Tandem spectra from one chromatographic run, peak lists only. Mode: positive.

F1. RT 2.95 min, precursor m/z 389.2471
Ion m/z,Height
205.1313,100
389.2486,54
178.1217,13
257.1992,11
149.0203,10
361.1373,9
369.1733,9
171.1177,9
288.9285,8
320.8608,8

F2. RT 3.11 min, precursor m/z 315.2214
Ion m/z,Height
315.2252,100
313.2055,20
246.1184,8
245.0143,8
135.0753,8
235.1012,8
265.0949,8
212.0492,8
247.1313,7
291.1625,7

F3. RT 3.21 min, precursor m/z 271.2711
Ion m/z,Height
271.2718,100
240.2319,75
241.2335,27
254.2397,14
193.1214,11
170.9538,11
182.1167,10
240.0366,9
219.8281,9
125.1341,8

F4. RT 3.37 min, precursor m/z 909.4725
Ion m/z,Height
909.4814,100
907.4647,20
277.1439,18
907.5460,13
770.5067,13
289.1591,12
891.5275,12
329.1710,12
177.0868,11
217.0898,11

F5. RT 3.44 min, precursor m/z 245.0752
Ion m/z,Height
245.0776,100
203.1025,30
146.0062,12
143.0799,10
179.0780,9
182.0545,9
201.0828,9
238.0974,9
202.1425,8
213.0960,8

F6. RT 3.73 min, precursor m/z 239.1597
Ion m/z,Height
239.1619,100
162.9702,18
155.1015,13
180.9856,12
144.0003,8
220.0726,7
95.0852,7
181.1223,7
163.1471,7
183.0710,7

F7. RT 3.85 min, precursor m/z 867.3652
Ion m/z,Height
453.1676,100
454.1722,39
455.1707,23
437.1947,17
299.1628,7
188.0759,6
342.0399,6
438.1999,6
179.9689,6
273.0633,6

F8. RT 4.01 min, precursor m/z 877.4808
Ion m/z,Height
877.4937,100
313.1717,9
345.2039,9
546.3383,7
261.1467,7
341.1926,7
187.1138,7
205.1649,7
469.1653,7
143.0802,6

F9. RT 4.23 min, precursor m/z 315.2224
Ion m/z,Height
315.2270,100
248.9707,11
239.1601,8
169.0983,8
183.1159,8
298.1848,8
313.2494,7
101.0030,7
119.0838,7
182.0226,7

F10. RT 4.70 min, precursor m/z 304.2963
Ion m/z,Height
304.2994,100
212.2365,21
243.1231,10
91.0571,9
213.2349,9
256.9273,9
242.8842,9
285.1749,9
294.2361,8
145.1033,8

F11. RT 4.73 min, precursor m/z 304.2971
Ion m/z,Height
304.2993,100
212.2388,14
133.1184,7
172.1005,6
213.2352,6
257.1096,6
285.1686,6
134.1030,5
223.1332,5
217.2182,5

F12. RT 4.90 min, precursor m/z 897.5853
Ion m/z,Height
611.3846,100
325.1704,91
211.0621,72
229.0736,65
307.1573,50
479.2645,39
383.1653,38
343.1801,36
247.0847,28
480.2729,28

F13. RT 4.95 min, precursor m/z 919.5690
Ion m/z,Height
251.0632,100
633.3581,94
634.3596,86
615.3599,85
405.1509,69
639.3806,55
361.1710,53
531.3099,53
542.1033,52
634.4166,51

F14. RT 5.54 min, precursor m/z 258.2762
Ion m/z,Height
258.2780,100
140.9642,8
256.0763,8
208.1771,8
123.1160,7
256.1241,7
256.2576,7
151.1121,6
239.1826,6
155.0890,6

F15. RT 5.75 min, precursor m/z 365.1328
Ion m/z,Height
365.1347,100
185.1391,10
215.1430,9
270.8438,8
159.1225,8
130.9684,8
205.0957,8
227.1760,8
117.0706,8
363.1697,8

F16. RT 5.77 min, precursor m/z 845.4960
Ion m/z,Height
845.5020,100
177.0852,28
395.2605,24
413.2708,21
311.1953,20
245.1137,19
229.1161,18
843.4896,18
191.1040,16
161.0582,15

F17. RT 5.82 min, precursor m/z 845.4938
Ion m/z,Height
845.4980,100
843.4878,17
161.0538,16
289.1431,15
361.1931,13
297.1772,12
271.1619,11
177.0851,11
269.1534,10
409.2546,10

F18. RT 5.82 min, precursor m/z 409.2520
Ion m/z,Height
409.2524,100
211.0925,29
391.2458,21
193.0813,19
323.1821,11
125.0246,10
211.1200,10
282.2050,10
369.0383,10
352.2972,10

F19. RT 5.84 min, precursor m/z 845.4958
Ion m/z,Height
845.4982,100
345.2063,15
293.1365,11
289.1361,11
313.2165,9
357.1965,9
229.1393,9
389.2171,9
827.4862,9
407.2600,9

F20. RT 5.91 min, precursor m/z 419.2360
Ion m/z,Height
219.0979,100
419.2390,25
220.0999,20
247.1295,20
417.2266,19
193.0785,15
179.0666,14
178.0915,14
293.1315,13
331.1557,13

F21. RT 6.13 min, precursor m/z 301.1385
Ion m/z,Height
301.1413,100
299.1558,7
219.1370,6
123.1228,5
231.1021,5
167.0907,5
135.0820,4
202.0522,4
167.1164,4
171.1254,4

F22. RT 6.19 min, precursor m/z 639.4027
Ion m/z,Height
639.4111,100
302.1512,11
301.1337,10
307.1777,10
326.2411,9
337.2313,9
257.1159,9
329.2568,9
341.2010,9
245.1133,9

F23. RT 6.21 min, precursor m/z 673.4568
Ion m/z,Height
359.2182,100
337.2391,20
360.2178,19
245.1136,12
361.2305,11
231.0929,9
341.2055,8
358.2041,8
116.9934,8
671.4088,8

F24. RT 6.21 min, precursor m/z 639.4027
Ion m/z,Height
639.4089,100
359.2116,19
365.1370,8
301.1382,8
260.9371,8
361.2332,8
231.1171,8
257.1084,8
275.1184,8
116.9934,7

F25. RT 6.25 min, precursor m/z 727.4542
Ion m/z,Height
727.4590,100
723.5032,9
413.2649,7
428.2933,6
226.9543,5
580.3001,5
347.1670,5
57.0583,5
199.1458,5
585.3161,5

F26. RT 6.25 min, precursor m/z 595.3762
Ion m/z,Height
595.3802,100
320.2272,12
315.1830,11
317.1175,11
509.2748,11
553.1448,10
155.0642,9
140.1149,9
516.3010,8
135.1234,8

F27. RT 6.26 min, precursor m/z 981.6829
Ion m/z,Height
667.4477,100
257.1087,71
353.1982,50
371.2105,48
335.1891,48
239.0932,38
668.4529,31
535.3256,26
336.2032,23
354.2082,22

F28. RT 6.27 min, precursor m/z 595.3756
Ion m/z,Height
595.3802,100
319.2224,7
353.1970,6
509.2688,6
269.0851,5
255.0489,5
593.4790,5
315.2102,5
337.2348,5
111.0811,5

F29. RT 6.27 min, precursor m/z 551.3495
Ion m/z,Height
551.3538,100
320.9567,10
253.1233,9
439.1655,9
243.1234,8
189.0021,8
439.2114,8
165.0619,8
271.0704,7
241.0641,7

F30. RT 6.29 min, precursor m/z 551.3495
Ion m/z,Height
551.3560,100
235.1324,7
199.0916,7
505.1434,6
188.1031,6
185.0476,5
451.9997,5
191.0846,5
227.1587,5
466.2450,5

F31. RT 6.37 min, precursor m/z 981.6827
Ion m/z,Height
667.4460,100
353.1999,62
211.0641,61
335.1899,59
229.0753,56
247.0846,42
359.2176,42
673.4596,31
668.4485,30
383.1736,29

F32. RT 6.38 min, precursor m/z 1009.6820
Ion m/z,Height
695.4432,100
696.4456,57
359.2139,42
217.0801,35
341.2073,34
381.2003,34
342.2085,28
360.2178,27
188.0807,18
667.4393,17

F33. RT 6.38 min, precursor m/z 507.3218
Ion m/z,Height
507.3271,100
369.1776,11
421.2102,6
353.2046,5
163.1143,5
333.1815,5
154.1292,5
334.1621,5
213.1022,4
368.1985,4

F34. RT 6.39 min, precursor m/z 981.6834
Ion m/z,Height
667.4449,100
353.2000,77
335.1882,73
229.0743,68
359.2180,58
211.0638,50
371.2109,50
507.2994,45
668.4468,42
383.1731,34

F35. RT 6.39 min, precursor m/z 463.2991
Ion m/z,Height
463.3027,100
447.3480,11
461.0778,8
127.0400,8
233.0756,7
359.2292,7
199.0729,7
177.0623,6
163.1064,6
231.0957,6

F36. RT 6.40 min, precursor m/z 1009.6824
Ion m/z,Height
695.4429,100
696.4495,33
341.2070,30
697.4573,19
205.0833,19
359.2182,18
383.2149,17
381.1991,15
377.1950,10
533.2883,9

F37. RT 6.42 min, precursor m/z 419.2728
Ion m/z,Height
419.2775,100
291.1160,19
338.2362,18
339.2365,16
385.2336,16
189.0922,15
107.9674,14
207.0979,13
233.1098,12
403.3595,12

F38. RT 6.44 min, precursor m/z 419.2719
Ion m/z,Height
419.2764,100
385.2293,10
208.1015,9
386.2444,8
403.3502,8
219.0961,7
341.2083,7
291.1183,6
161.1351,6
246.1210,6

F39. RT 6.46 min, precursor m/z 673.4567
Ion m/z,Height
359.2165,100
229.0808,25
360.2201,24
341.2055,16
361.2302,9
217.0802,8
337.2331,5
230.0822,4

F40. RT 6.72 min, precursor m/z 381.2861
Ion m/z,Height
381.2891,100
213.1037,40
339.2421,35
255.1474,33
297.1958,14
340.2432,9
379.2014,9
298.1976,7
95.0702,7
93.0723,6

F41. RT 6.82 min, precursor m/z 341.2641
Ion m/z,Height
341.2659,100
305.2438,20
331.9226,11
207.1047,10
213.0346,10
339.1223,10
130.1292,10
184.0656,10
208.9384,9
256.2001,9

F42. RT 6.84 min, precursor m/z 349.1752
Ion m/z,Height
349.1769,100
309.2060,17
111.0474,8
235.1264,8
151.1119,8
331.3174,8
249.1393,7
143.0701,7
59.9765,7
204.9446,7

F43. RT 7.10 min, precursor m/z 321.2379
Ion m/z,Height
321.2389,100
303.2356,41
319.1312,15
319.2211,13
221.1841,12
280.1361,11
285.2188,11
125.1316,10
168.1805,10
149.0957,9

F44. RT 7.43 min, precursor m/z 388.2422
Ion m/z,Height
388.2453,100
385.2924,4
385.2362,4
269.2579,4
334.1823,4
219.1081,3
113.1315,3
149.0228,3
194.1198,3
349.1724,3

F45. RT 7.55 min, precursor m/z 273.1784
Ion m/z,Height
273.1791,100
230.2199,25
248.2308,11
229.2164,10
231.2184,8
271.0769,7
195.1495,6
192.1833,6
112.1154,6
191.1817,6

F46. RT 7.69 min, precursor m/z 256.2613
Ion m/z,Height
256.2634,100
232.9298,5
213.9205,5
239.1520,5
141.0518,4
214.0909,4
201.0773,4
149.0302,4
186.1835,4
173.1332,4

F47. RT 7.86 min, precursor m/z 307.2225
Ion m/z,Height
307.2244,100
305.1579,64
261.2169,12
160.1437,9
165.0210,9
222.1324,7
238.9429,7
129.0512,7
151.0976,7
305.1091,7

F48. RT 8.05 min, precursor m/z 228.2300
Ion m/z,Height
228.2332,100
186.9608,7
98.1077,7
222.0374,5
98.9493,5
145.9294,5
210.2191,5
137.1298,4
165.0107,4
116.1081,4

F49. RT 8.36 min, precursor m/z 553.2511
Ion m/z,Height
553.2545,100
551.3498,21
551.6295,11
550.3352,8
281.1761,8
485.7976,7
226.9547,6
356.9166,6
253.1573,6
330.1596,6

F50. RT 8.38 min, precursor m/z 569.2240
Ion m/z,Height
569.2278,100
161.0083,9
269.9599,9
227.1908,9
243.1102,8
567.3130,8
326.1752,8
447.9073,8
183.1055,7
549.1397,7

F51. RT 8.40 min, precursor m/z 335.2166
Ion m/z,Height
335.2183,100
259.1678,7
268.1382,6
133.9813,6
274.1880,6
135.0028,6
250.1107,5
329.0930,5
151.0286,5
289.1775,5

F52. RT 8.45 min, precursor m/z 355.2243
Ion m/z,Height
355.2269,100
235.1344,12
322.2379,7
353.2978,7
187.0589,6
165.0950,6
313.2837,5
313.3119,5
296.2984,5
311.2861,5

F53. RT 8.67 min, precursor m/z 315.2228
Ion m/z,Height
315.2241,100
313.2181,20
313.1642,11
118.0873,10
208.9419,10
111.0415,9
279.1479,9
299.2659,9

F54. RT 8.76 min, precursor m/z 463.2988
Ion m/z,Height
463.3006,100
447.1931,18
202.1371,18
294.7318,16
321.2528,14
331.2134,14
235.1282,14
445.3726,14
377.1809,14
460.3564,13

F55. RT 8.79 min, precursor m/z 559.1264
Ion m/z,Height
301.2106,100
559.1298,29
302.2135,18
303.2137,8
419.7489,8
268.9837,7
519.2584,7
296.1407,7
315.1180,7
372.0995,7

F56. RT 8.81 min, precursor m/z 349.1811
Ion m/z,Height
349.1833,100
285.1784,10
331.3325,10
347.2399,9
267.1590,9
265.9567,8
112.0819,8
149.0228,8
311.1420,8
225.0396,8

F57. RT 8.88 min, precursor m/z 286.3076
Ion m/z,Height
286.3106,100
284.2941,42
284.3318,9
144.1364,5
142.0913,5
192.8712,5
266.0541,5
190.8698,5
101.0048,4
275.0363,4

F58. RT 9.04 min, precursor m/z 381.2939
Ion m/z,Height
381.2971,100
365.3156,12
226.9510,11
276.2980,10
160.1307,9
109.1013,9
196.9217,8
269.8586,8
314.8454,8
379.2209,7

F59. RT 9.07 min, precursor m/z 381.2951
Ion m/z,Height
381.2961,100
109.1018,10
151.1143,5
239.2358,5
129.0711,5
226.9498,5
107.0716,4
317.2442,4
367.2162,4
314.9478,4

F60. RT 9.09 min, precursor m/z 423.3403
Ion m/z,Height
423.3452,100
288.9267,11
338.1270,9
407.3648,8
200.1217,6
419.7451,6
216.9190,6
217.0752,6
107.0863,6
259.1590,6

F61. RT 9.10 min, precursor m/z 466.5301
Ion m/z,Height
466.5321,100
464.3206,11
288.0288,10
153.9709,10
163.1751,9
239.1551,9
322.1914,9
169.0825,9
425.1240,9
191.0322,8

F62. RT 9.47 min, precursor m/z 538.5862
Ion m/z,Height
538.5892,100
286.3182,10
158.9692,9
417.7403,8
282.3251,8
361.2568,7
134.0173,7
155.0863,7
265.9658,7
469.1804,7

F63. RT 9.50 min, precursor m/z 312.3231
Ion m/z,Height
312.3238,100
279.2502,7
310.3062,7
158.9694,7
237.1522,6
243.9439,6
174.9392,6
220.8434,5
168.9838,5
283.1817,5

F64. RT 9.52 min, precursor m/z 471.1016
Ion m/z,Height
471.1048,100
469.2883,41
172.1158,28
265.9582,15
286.0379,12
116.0520,11
336.9264,11
116.0780,11
350.2071,10
469.2480,10

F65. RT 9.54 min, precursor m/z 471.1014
Ion m/z,Height
471.1053,100
172.1151,16
116.0528,10
469.2948,9
467.5392,4
469.2274,3
268.0269,3
466.5366,3
265.9675,3
468.5479,3

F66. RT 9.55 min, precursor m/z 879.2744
Ion m/z,Height
471.1045,100
473.1023,61
472.1095,45
172.1160,33
474.1072,14
226.9495,13
475.1040,11
116.0551,8
336.9312,6
286.0370,5

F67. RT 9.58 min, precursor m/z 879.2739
Ion m/z,Height
471.1048,100
473.1022,84
472.1081,33
474.1047,28
172.1155,21
286.0414,14
475.1275,14
268.0183,12
673.8700,11
128.1460,8

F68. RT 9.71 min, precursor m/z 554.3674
Ion m/z,Height
554.3723,100
551.3510,42
543.8765,23
551.6440,19
552.3890,19
552.3522,18
133.0862,13
231.0776,12
420.8956,9
551.8741,9

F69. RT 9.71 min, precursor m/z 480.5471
Ion m/z,Height
480.5509,100
440.2753,10
311.7146,9
320.0693,9
411.1816,8
216.9279,7
450.3547,7
478.1605,7
478.2214,7
303.1410,7

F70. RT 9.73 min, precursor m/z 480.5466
Ion m/z,Height
480.5513,100
237.2202,6
337.1252,5
441.3021,5
158.9597,5
226.9637,5
478.2717,5
149.1323,5
321.2777,5
383.1567,4

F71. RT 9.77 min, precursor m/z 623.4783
Ion m/z,Height
620.4063,100
433.3337,89
337.2375,87
433.3669,85
365.2941,74
293.1701,73
475.3403,62
620.4634,62
367.2767,57
299.0698,56

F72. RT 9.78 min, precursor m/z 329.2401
Ion m/z,Height
329.2416,100
286.2803,22
285.2763,13
267.2620,7
110.1053,6
327.1678,5
268.2700,5
109.1014,4
139.0801,4
165.1664,3

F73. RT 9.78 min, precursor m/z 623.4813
Ion m/z,Height
623.4849,100
475.3363,12
621.4159,11
405.2941,8
620.4299,7
293.1718,7
549.4090,7
351.2494,6
508.3947,6
605.4611,6

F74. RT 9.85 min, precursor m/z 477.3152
Ion m/z,Height
477.3174,100
184.8958,11
475.2663,10
255.1059,9
177.1125,9
475.1047,8
361.0117,8
305.1540,8
446.3175,8
204.0655,8

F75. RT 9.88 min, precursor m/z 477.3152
Ion m/z,Height
477.3184,100
153.0508,4
272.9406,4
365.1894,3
123.9386,3
441.7511,3
459.2858,3
475.3266,3
474.8187,3
475.2836,3

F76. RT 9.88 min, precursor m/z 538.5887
Ion m/z,Height
538.5914,100
286.3080,16
520.5932,16
147.1142,9
184.8954,8
404.9213,8
282.3163,8
502.5016,8
369.1868,8
268.3080,7

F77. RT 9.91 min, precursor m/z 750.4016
Ion m/z,Height
709.3829,100
711.3761,47
712.3790,44
710.3803,40
746.8318,18
267.0348,11
258.9950,10
343.1252,10
523.3196,10
271.1385,10

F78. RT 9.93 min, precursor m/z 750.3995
Ion m/z,Height
709.3783,100
711.3730,75
710.3811,54
712.3854,32
226.9506,31
747.8635,16
695.3490,15
747.5353,14
693.3639,14
746.8358,12

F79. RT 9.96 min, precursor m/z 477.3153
Ion m/z,Height
477.3181,100
153.0556,11
365.1925,7
441.2712,7
375.8562,6
475.3190,6
158.9697,6
459.2831,6
245.1042,6
171.0651,6

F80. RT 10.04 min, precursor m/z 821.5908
Ion m/z,Height
821.5926,100
226.9519,20
480.5814,12
385.2341,10
498.9066,10
210.9768,10
242.9144,9
158.9609,9
362.9281,9
415.1891,9

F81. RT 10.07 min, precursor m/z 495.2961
Ion m/z,Height
495.2976,100
226.9516,14
362.9273,7
455.3123,7
492.5435,7
409.1326,7
489.3998,5
414.2773,5
493.5712,5
158.9650,4

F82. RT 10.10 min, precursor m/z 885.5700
Ion m/z,Height
495.2982,100
413.2664,46
496.3019,41
414.2695,13
301.1411,9
497.3046,9
885.5726,7
410.4709,5
161.0260,5
383.7324,5

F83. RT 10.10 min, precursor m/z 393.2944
Ion m/z,Height
149.0236,100
167.0344,17
391.2800,13
150.0255,8
121.0313,7
279.1551,5
391.1942,5
199.1539,4

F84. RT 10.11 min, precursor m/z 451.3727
Ion m/z,Height
451.3752,100
413.2641,52
449.3216,10
449.1955,10
449.2837,8
414.2675,7
189.1169,6
171.0601,6
226.1127,5
387.2460,5

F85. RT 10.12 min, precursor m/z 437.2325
Ion m/z,Height
437.2349,100
320.8578,17
371.1634,15
270.1437,10
199.0925,10
435.3739,10
405.2226,10
352.1166,9
188.9363,9
434.2832,9

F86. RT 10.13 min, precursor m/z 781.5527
Ion m/z,Height
391.2816,100
413.2652,93
778.5589,22
393.2911,18
414.2655,17
777.5866,15
430.9203,14
392.2853,13
779.5261,13
442.3030,12

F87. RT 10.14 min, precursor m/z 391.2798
Ion m/z,Height
391.2823,100
279.1548,3
149.0236,3
389.1761,2
372.2263,1
320.8781,1
326.1616,1
328.7546,1
158.9651,1
172.1133,1

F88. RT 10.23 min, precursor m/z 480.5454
Ion m/z,Height
480.5500,100
441.2967,6
413.2994,5
283.9728,4
243.9429,4
412.2149,4
227.2571,4
176.1047,4
170.8414,4
437.3357,4

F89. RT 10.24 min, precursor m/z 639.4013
Ion m/z,Height
639.4094,100
226.9469,14
283.2625,14
572.3901,13
340.2341,10
153.0509,9
202.1215,9
378.8904,9
636.4337,9
468.1857,9

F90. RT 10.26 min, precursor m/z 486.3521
Ion m/z,Height
486.3559,100
484.3670,8
483.5628,7
446.4221,7
446.6618,6
184.1116,5
419.2370,5
261.1295,5
236.9324,5
334.9609,5

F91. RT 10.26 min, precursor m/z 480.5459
Ion m/z,Height
480.5492,100
222.1105,11
441.3085,10
414.2740,7
419.2307,7
377.1107,6
441.2833,6
187.0777,6
176.1046,5
129.9840,5

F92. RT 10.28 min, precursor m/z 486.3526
Ion m/z,Height
486.3553,100
483.3613,4
224.1237,4
374.2228,4
484.3650,3
331.1618,3
243.1880,3
150.1325,3
285.1444,3
350.1802,3

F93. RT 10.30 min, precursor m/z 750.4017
Ion m/z,Height
709.3788,100
711.3795,55
710.3810,53
712.3840,17
693.3411,5
713.3829,5

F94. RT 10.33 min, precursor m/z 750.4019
Ion m/z,Height
709.3794,100
711.3790,53
710.3839,46
712.3807,22
226.9529,4

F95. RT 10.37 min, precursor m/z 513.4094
Ion m/z,Height
513.4125,100
226.9501,24
511.3614,16
510.3432,16
243.9380,10
242.9242,8
510.5493,8
381.1443,8
478.7805,7
121.0904,6

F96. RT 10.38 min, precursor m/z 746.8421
Ion m/z,Height
709.3791,100
710.3813,28
711.3785,15
693.3539,7

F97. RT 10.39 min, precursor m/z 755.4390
Ion m/z,Height
711.3795,100
710.3802,55
712.3801,52
713.3842,26
695.3453,12
696.3456,10
714.3802,7
158.9582,6
694.3487,6
654.3395,5

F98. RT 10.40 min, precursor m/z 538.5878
Ion m/z,Height
538.5895,100
282.3133,22
265.9677,17
286.3131,12
536.5856,11
536.6304,9
288.3188,7
380.1695,7
226.9480,7
285.3055,6

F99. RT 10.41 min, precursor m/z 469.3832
Ion m/z,Height
469.3852,100
315.1598,16
466.5341,15
467.5454,14
427.2835,14
428.2865,13
336.9342,9
275.1084,9
467.2754,9
265.9497,8

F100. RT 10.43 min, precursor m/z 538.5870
Ion m/z,Height
538.5881,100
282.3131,21
265.9622,15
520.5844,15
283.3145,14
536.5718,13
507.3025,11
226.9538,9
130.1631,8
158.9666,8

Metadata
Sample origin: Cyanobacteria
Instrument: maXis
Preparation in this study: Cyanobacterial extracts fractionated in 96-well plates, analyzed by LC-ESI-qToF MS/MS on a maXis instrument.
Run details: method: LC-ESI-qToF MS/MS, maXis
Study: Cyanobacteria
